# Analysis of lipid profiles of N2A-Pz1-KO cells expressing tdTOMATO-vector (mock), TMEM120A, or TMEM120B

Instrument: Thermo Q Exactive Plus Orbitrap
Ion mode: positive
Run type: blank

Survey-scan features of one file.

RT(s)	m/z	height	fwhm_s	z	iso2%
875	554.586	2.0e4	15	-	-
875	534.487	1.9e4	4	-	-
875	584.473	1.5e4	4	-	-
875	540.571	2.2e4	15	-	-
875	498.487	2.0e4	16	-	-
875	533.454	1.8e4	11	-	-
875	555.422	1.7e4	14	-	-
875	306.263	1.4e4	5	-	-
875	394.243	1.4e4	11	-	-
876	524.540	4.5e4	21	-	-
876	881.752	3.1e4	12	-	-
876	553.574	2.6e4	17	-	-
876	547.506	1.9e4	17	-	-
876	558.508	1.7e4	6	-	-
876	363.229	1.3e4	8	-	-
876	539.559	3.1e4	17	-	-
876	657.546	2.1e4	14	-	-
876	494.565	1.7e4	16	-	-
876	302.196	1.6e4	7	-	-
876	977.337	1.5e4	3	-	-
876	451.433	1.4e4	7	-	-
877	934.289	2.7e4	11	1	65
877	430.389	1.7e4	22	-	-
877	918.761	3.7e4	8	-	-
877	670.634	2.1e4	9	-	-
877	381.408	1.6e4	9	-	-
877	445.408	1.5e4	3	-	-
877	637.668	1.3e4	3	-	-
878	600.555	5.5e4	14	1	-
879	636.664	3.2e4	13	-	-
879	359.206	1.9e4	6	-	-
879	613.559	1.9e4	12	-	-
879	549.560	1.8e4	4	-	-
879	337.329	1.4e4	6	-	-
879	462.430	3.6e4	9	-	-
879	556.529	2.7e4	32	-	-
879	919.261	2.2e4	6	-	-
879	595.604	1.8e4	7	-	-
880	639.574	2.1e4	8	-	-
880	392.373	2.1e4	172	-	-
